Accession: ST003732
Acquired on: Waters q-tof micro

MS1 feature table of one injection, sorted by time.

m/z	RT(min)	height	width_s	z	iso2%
798.563	3.44	2.5e3	5	-	-
766.474	3.44	2.0e3	2	-	-
818.500	3.44	2.1e3	4	1	-
736.577	3.44	2.0e3	2	-	-
751.501	3.44	1.6e3	2	1	-
807.563	3.45	4.0e3	5	1	-
505.387	3.45	3.2e3	3	-	-
736.585	3.45	2.8e3	2	1	-
700.528	3.45	2.6e3	2	-	-
688.528	3.45	2.3e3	3	-	-
909.556	3.45	2.2e3	3	-	-
800.571	3.45	1.7e3	3	-	-
926.571	3.45	1.5e3	3	1	-
842.510	3.45	7.9e3	4	1	26
750.508	3.45	5.4e3	3	-	-
521.362	3.45	2.8e3	4	-	-
862.616	3.45	2.5e3	3	1	34
766.484	3.45	2.2e3	3	-	-
274.092	3.45	1.9e3	5	-	-
1153.723	3.45	8.9e3	3	1	27
649.519	3.46	4.4e3	4	1	-
708.557	3.46	3.8e3	3	1	-
1175.711	3.46	1.8e3	3	1	-
520.511	3.46	1.6e3	3	-	-
909.545	3.46	2.1e3	3	1	-
762.607	3.46	1.5e3	3	-	-
762.548	3.48	1.8e3	3	-	-
766.536	3.48	3.9e3	4	1	-
338.342	3.50	3.2e3	9	-	-
734.571	3.51	1.7e3	1	-	-
844.521	3.51	1.7e3	1	-	-
827.534	3.51	2.7e3	3	-	-
750.563	3.52	1.0e4	2	1	12
792.553	3.52	5.3e3	5	1	19
807.574	3.52	1.9e3	2	1	-
772.545	3.52	2.4e3	2	1	-
717.536	3.53	2.6e3	3	-	-
802.535	3.53	5.0e3	4	1	-
338.339	3.53	2.4e3	3	-	-
738.538	3.53	1.7e3	2	-	-
750.500	3.54	1.9e3	5	-	-
812.523	3.54	1.1e4	3	1	16
765.512	3.54	5.0e3	3	-	-
814.556	3.54	2.2e3	1	-	-
762.536	3.55	1.8e3	1	-	-
834.508	3.55	1.8e3	3	1	-
736.487	3.55	1.5e3	2	1	33
763.509	3.55	1.4e3	2	-	-
716.464	3.55	1.2e4	3	1	16
768.478	3.55	3.8e3	3	1	-
764.560	3.56	2.8e3	2	-	-
920.539	3.56	2.1e3	3	-	-
776.579	3.56	2.0e3	6	-	-
868.526	3.56	7.0e3	3	1	34
736.561	3.56	2.0e3	1	-	-
814.535	3.56	1.8e3	2	-	-
888.623	3.56	1.7e3	2	1	-
717.524	3.57	2.5e3	1	-	-
734.565	3.57	2.4e3	3	-	-
838.542	3.58	3.4e3	3	1	23
776.524	3.58	9.8e3	4	-	-
794.492	3.58	3.5e3	2	1	-
744.490	3.58	2.3e3	1	-	-
742.480	3.59	9.8e3	3	-	-
764.527	3.59	3.6e3	3	-	-
809.535	3.59	1.8e3	2	-	-
792.490	3.59	2.4e3	3	-	-
809.515	3.59	2.2e3	3	-	-
744.482	3.59	1.5e3	2	-	-
739.516	3.59	1.2e4	3	-	-
881.513	3.59	4.5e3	3	1	-
741.521	3.59	2.1e3	3	-	-
762.578	3.59	2.0e3	3	1	-
650.512	3.60	8.3e3	3	-	-
777.534	3.60	3.3e3	2	-	-
791.538	3.60	2.5e3	2	-	-
881.521	3.60	5.0e3	2	-	-
550.492	3.60	3.6e3	3	1	-
740.518	3.60	5.3e3	3	-	-
339.290	3.61	3.6e3	5	-	-
683.549	3.61	1.5e3	2	1	-
602.518	3.61	1.5e3	2	-	-
877.564	3.61	6.3e3	3	-	-
791.525	3.61	1.5e3	2	-	-
878.568	3.61	7.9e3	4	-	-
768.553	3.61	5.8e3	5	1	-
888.558	3.62	4.0e3	4	1	-
912.567	3.62	3.2e3	4	1	-
734.570	3.62	2.2e3	2	-	-
928.592	3.62	4.3e3	4	1	-
929.589	3.62	2.3e3	3	-	-
581.309	3.62	2.1e3	2	-	-
784.568	3.62	1.6e3	2	-	-
924.504	3.62	1.5e3	3	1	-
930.604	3.63	3.3e3	2	1	-
652.537	3.63	6.1e3	5	-	-
911.564	3.63	5.9e3	4	-	-
923.515	3.63	2.1e3	3	-	-
857.511	3.63	1.9e3	4	1	-
840.588	3.63	1.8e3	3	-	-
748.546	3.63	1.4e3	3	-	-
829.549	3.63	2.4e3	3	-	-
829.579	3.63	2.0e3	2	-	-
880.585	3.65	8.6e3	3	1	-
788.583	3.65	3.4e3	3	-	-
929.513	3.65	2.0e3	4	-	-
783.565	3.65	8.0e3	3	-	-
818.511	3.65	6.3e3	7	1	-
834.525	3.65	1.5e3	6	-	-
791.577	3.65	1.5e3	4	-	-
385.347	3.65	4.8e3	2	1	-
1155.739	3.65	3.2e3	2	-	-
734.561	3.66	6.6e3	3	1	-
770.501	3.66	3.9e3	7	-	-
735.575	3.66	1.9e3	5	1	-
784.572	3.66	1.5e3	3	-	-
820.509	3.67	6.7e3	8	1	-
790.577	3.67	2.9e3	2	-	-
523.470	3.67	2.4e3	2	-	-
1156.746	3.67	2.3e3	2	-	-
339.293	3.67	1.8e3	2	-	-
789.591	3.67	1.8e3	3	-	-
686.510	3.67	2.5e3	3	1	-
750.507	3.67	2.0e3	4	1	-
763.513	3.67	2.9e3	4	-	-
1155.761	3.67	1.7e3	1	-	-
739.510	3.68	2.5e3	2	-	-
788.598	3.68	2.7e3	4	-	-
859.519	3.68	1.4e3	5	-	-
894.541	3.68	2.4e3	3	-	-
742.538	3.69	9.6e3	11	1	-
820.606	3.69	1.5e3	2	1	-
795.489	3.69	1.5e3	2	-	-
743.484	3.69	4.3e3	4	1	-
764.520	3.69	2.4e3	3	-	-
879.576	3.70	4.1e3	6	-	-
794.494	3.70	3.7e3	3	1	-
771.516	3.71	1.9e3	1	-	-
810.510	3.71	1.9e3	2	-	-
789.529	3.71	8.2e3	4	1	21
769.570	3.71	2.8e3	4	1	-
857.512	3.71	1.7e3	3	1	-
339.288	3.71	1.7e3	2	-	-
549.488	3.72	9.1e3	5	1	7
600.507	3.72	2.7e3	3	-	-
708.547	3.72	2.4e3	1	-	-
769.499	3.72	7.9e3	8	-	-
743.477	3.72	2.2e3	2	-	-
716.524	3.72	8.9e3	4	1	-
764.536	3.72	3.5e3	1	-	-
338.342	3.72	3.1e3	21	1	-
883.532	3.73	2.6e3	4	-	-
738.529	3.73	2.4e3	1	-	-
778.594	3.73	1.8e3	2	-	-
635.538	3.73	1.6e3	3	1	-
810.496	3.73	1.6e3	2	-	-
709.557	3.73	1.4e3	4	-	-
862.553	3.73	5.3e3	4	-	-
765.544	3.73	2.2e3	1	-	-
339.290	3.73	1.6e3	2	-	-
713.499	3.73	1.4e3	4	-	-
747.522	3.74	2.8e3	4	1	29
844.527	3.74	9.4e3	8	1	-
708.554	3.74	3.7e3	3	-	-
750.553	3.74	1.9e3	3	1	-
730.464	3.74	1.5e3	2	-	-
816.546	3.74	1.4e3	1	-	-
837.556	3.74	1.4e3	2	-	-
861.550	3.75	1.0e4	4	-	-
896.543	3.75	3.3e3	9	1	-
654.526	3.75	1.9e3	3	-	-
672.541	3.75	1.5e3	2	-	-
871.560	3.75	1.4e3	1	-	-
712.491	3.75	3.5e3	3	-	-
662.473	3.75	2.7e3	2	-	-
694.524	3.75	1.8e3	4	1	-
814.617	3.75	1.6e3	1	-	-
836.525	3.75	2.6e3	2	-	-
863.557	3.75	2.2e3	2	-	-
694.537	3.75	1.8e3	2	-	-
864.613	3.75	1.6e3	2	-	-
814.540	3.76	1.0e4	3	1	19
765.554	3.76	5.6e3	2	-	-
840.554	3.76	3.8e3	3	-	-
847.528	3.76	3.1e3	8	-	-
854.568	3.76	5.9e3	4	1	-
929.597	3.76	1.9e3	6	1	-
714.507	3.76	1.8e3	2	-	-
690.560	3.77	2.9e3	2	-	-
835.586	3.77	2.4e3	2	-	-
836.536	3.77	2.3e3	2	-	-
744.545	3.77	1.4e3	5	-	-
846.528	3.77	6.5e3	7	-	-
724.544	3.77	5.3e3	2	1	-
762.517	3.77	1.7e3	4	-	-
741.551	3.78	2.7e3	1	-	-
766.519	3.78	1.5e3	1	-	-
699.542	3.78	6.9e3	2	1	-
740.524	3.78	6.1e3	3	-	-
790.572	3.79	1.3e4	4	1	28
613.518	3.79	2.3e3	4	-	-
760.488	3.79	1.9e3	1	-	-
735.570	3.79	1.7e3	3	-	-
765.537	3.79	5.1e3	2	-	-
794.573	3.79	3.6e3	4	-	-
736.579	3.79	1.9e3	3	-	-
812.558	3.79	1.8e3	1	-	-
818.511	3.79	7.9e3	2	1	-
698.555	3.79	2.1e3	3	-	-
741.527	3.79	2.0e3	3	-	-
720.540	3.80	4.0e3	2	-	-
680.550	3.80	2.5e3	3	-	-
688.496	3.80	9.9e3	3	-	-
870.532	3.80	4.2e3	7	1	-
909.618	3.80	1.4e3	1	-	-
810.596	3.80	3.9e3	5	1	-
838.611	3.80	1.4e3	3	1	37
857.590	3.82	1.1e4	6	-	-
819.561	3.82	2.5e3	3	-	-
818.503	3.83	2.6e3	1	-	-
776.573	3.83	1.4e3	4	-	-
726.507	3.83	4.4e3	3	-	-
720.495	3.83	3.8e3	3	1	-
814.600	3.83	2.1e3	3	-	-
885.539	3.83	1.8e3	2	-	-
791.567	3.83	2.9e3	2	-	-
795.572	3.83	2.6e3	3	-	-
734.554	3.84	2.4e3	2	-	-
662.510	3.84	3.5e3	3	-	-
770.494	3.84	1.7e3	2	-	-
814.543	3.84	6.3e3	3	-	-
706.532	3.84	4.4e3	4	1	-
878.572	3.84	4.3e3	5	1	-
862.553	3.84	2.8e3	2	-	-
741.541	3.84	1.7e3	2	-	-
777.568	3.84	1.6e3	2	-	-
738.541	3.85	1.1e4	2	-	-
776.555	3.85	4.7e3	3	1	-
704.583	3.85	4.3e3	3	-	-
819.575	3.85	2.4e3	2	-	-
760.506	3.85	1.7e3	2	1	-
920.561	3.85	1.5e3	2	-	-
739.531	3.85	5.1e3	2	-	-
790.545	3.85	4.4e3	1	-	-
816.584	3.86	2.9e3	2	-	-
740.565	3.86	2.5e3	2	-	-
885.588	3.86	1.9e3	2	-	-
906.593	3.86	1.8e3	5	-	-
736.586	3.86	1.1e4	3	1	-
746.512	3.86	5.9e3	4	1	-
786.583	3.86	2.9e3	5	-	-
792.569	3.86	1.9e3	3	-	-
754.516	3.86	1.7e3	2	-	-
339.291	3.87	7.4e3	4	1	-
840.620	3.87	2.0e3	7	-	-
603.525	3.87	1.6e3	4	-	-
727.515	3.87	7.5e3	3	1	23
339.288	3.87	7.0e3	3	1	-
688.527	3.87	3.4e3	2	-	-
822.528	3.87	2.5e3	5	-	-
795.507	3.87	3.8e3	2	-	-
775.549	3.87	2.9e3	4	-	-
829.679	3.87	2.4e3	2	-	-
814.618	3.87	1.5e3	4	1	-
904.590	3.88	9.7e3	5	1	-
688.489	3.88	5.3e3	2	-	-
760.494	3.88	1.5e3	2	-	-
1193.798	3.88	1.5e3	1	-	-
814.588	3.88	1.5e3	2	-	-
721.583	3.88	7.0e3	2	1	-
791.541	3.88	5.0e3	2	-	-
909.548	3.88	4.4e3	4	1	-
796.518	3.88	3.2e3	5	-	-
855.566	3.88	4.2e3	2	-	-
844.581	3.88	4.1e3	4	1	-
880.585	3.88	2.8e3	3	1	-
789.522	3.88	1.4e3	2	-	-
855.574	3.89	5.3e3	3	-	-
899.568	3.89	3.7e3	6	-	-
916.592	3.89	2.6e3	4	-	-
910.547	3.89	2.1e3	4	-	-
922.555	3.89	1.4e3	3	1	-
820.525	3.89	1.2e4	6	-	-
835.596	3.89	4.1e3	4	1	-
870.539	3.89	3.5e3	4	-	-
889.573	3.89	3.1e3	3	-	-
1192.809	3.89	2.3e3	2	-	-
688.499	3.89	8.7e3	2	-	-
639.536	3.89	8.6e3	6	1	10
715.512	3.89	5.8e3	6	1	-
776.523	3.89	4.7e3	4	1	-
890.573	3.89	3.5e3	2	1	-
873.550	3.90	8.6e3	3	1	15
872.541	3.90	5.9e3	3	-	-
689.488	3.90	2.3e3	5	-	-
900.569	3.90	2.2e3	2	1	36
895.537	3.90	1.5e3	2	-	-
816.585	3.90	7.1e3	2	1	-
821.527	3.91	5.7e3	6	-	-
810.534	3.91	1.7e3	3	-	-
721.544	3.91	4.6e3	2	-	-
897.573	3.91	2.6e3	2	-	-
776.579	3.91	1.9e3	2	-	-
814.569	3.91	1.9e3	2	-	-
792.567	3.91	1.6e3	1	-	-
771.558	3.91	1.4e3	3	-	-
846.537	3.92	3.6e3	1	-	-
756.481	3.92	3.4e3	3	1	-
889.578	3.92	1.7e3	3	-	-
900.564	3.92	1.6e3	3	-	-
741.528	3.92	1.1e4	2	-	-
585.524	3.92	4.3e3	3	1	-
808.510	3.92	3.0e3	2	-	-
703.488	3.92	1.9e3	3	-	-
726.563	3.92	1.9e3	1	-	-
777.523	3.92	1.6e3	2	-	-
871.568	3.92	9.9e3	4	1	-
667.530	3.92	2.1e3	2	-	-
761.528	3.92	1.6e3	1	-	-
831.696	3.92	1.5e3	2	-	-
686.511	3.93	1.3e4	2	1	-
611.541	3.93	1.2e4	4	1	-
589.520	3.93	6.5e3	6	1	-
637.555	3.93	3.0e3	4	1	-
817.563	3.93	4.8e3	3	-	-
702.482	3.93	2.7e3	3	-	-
702.559	3.93	1.8e3	2	-	-
666.640	3.93	1.8e3	2	1	-
897.584	3.93	2.9e3	3	1	-
849.552	3.93	2.2e3	6	-	-
893.551	3.93	1.4e3	4	-	-
625.521	3.94	2.0e3	2	1	-
743.539	3.94	1.5e3	4	-	-
787.528	3.94	1.5e3	5	-	-
816.558	3.94	1.0e4	6	-	-
597.490	3.94	1.9e3	3	1	-
760.508	3.94	4.2e3	4	1	-
834.517	3.94	2.4e3	5	-	-
365.304	3.94	1.9e3	3	-	-
835.531	3.94	1.8e3	3	-	-
889.560	3.94	1.6e3	2	-	-
843.569	3.94	1.5e3	5	-	-
829.696	3.94	1.5e3	2	-	-
824.528	3.94	1.5e3	2	-	-
1199.779	3.95	1.1e4	2	-	-
782.494	3.95	2.7e3	5	-	-
717.580	3.95	2.1e3	3	-	-
762.539	3.95	3.7e3	2	-	-
637.565	3.95	2.5e3	1	-	-
102.128	3.95	2.1e3	7	-	-
810.522	3.95	1.9e3	5	-	-
662.513	3.95	1.6e3	2	-	-
831.682	3.95	1.4e3	4	-	-
786.513	3.96	4.2e3	5	1	53
797.579	3.96	2.8e3	3	-	-
748.537	3.96	2.7e3	2	-	-
802.597	3.96	2.5e3	1	-	-
773.543	3.96	2.2e3	2	-	-
704.510	3.96	2.2e3	3	-	-
801.564	3.96	1.8e3	2	-	-
743.569	3.96	1.7e3	2	-	-
729.522	3.96	1.6e3	3	-	-
916.585	3.96	1.4e3	1	1	-
754.538	3.96	2.2e3	5	-	-
1198.832	3.96	2.1e3	2	-	-
823.526	3.96	1.9e3	7	-	-
734.568	3.96	9.0e3	4	1	-
836.540	3.96	3.2e3	6	1	-
728.553	3.96	1.8e3	3	-	-
713.533	3.96	1.5e3	3	-	-
776.556	3.97	6.3e3	3	1	-
829.680	3.97	4.9e3	4	1	-
791.571	3.97	4.3e3	2	-	-
623.502	3.97	3.1e3	5	1	-
625.515	3.97	2.0e3	3	-	-
761.515	3.97	2.0e3	4	-	-
817.541	3.97	1.7e3	2	-	-
725.557	3.97	9.4e3	3	1	19
794.499	3.97	3.5e3	5	-	-
563.503	3.97	6.4e3	3	1	-
811.586	3.97	2.0e3	1	-	-
788.553	3.98	4.0e3	3	-	-
818.574	3.98	1.6e3	5	-	-
636.499	3.99	3.8e3	3	1	-
774.552	3.99	2.4e3	4	-	-
722.569	3.99	1.8e3	3	-	-
623.384	3.99	1.7e3	2	1	-
772.530	4.00	1.2e4	3	1	-
715.583	4.00	3.4e3	2	-	-
776.519	4.00	3.0e3	2	1	-
748.560	4.00	2.2e3	2	-	-
702.551	4.00	1.5e3	2	-	-
760.581	4.00	1.0e4	3	1	-
749.542	4.00	1.4e3	2	-	-
814.604	4.00	1.4e3	3	-	-
883.530	4.00	1.4e3	3	-	-
928.591	4.00	1.0e4	3	1	-
715.514	4.00	6.9e3	3	-	-
688.493	4.00	4.8e3	5	-	-
739.523	4.00	3.9e3	2	-	-
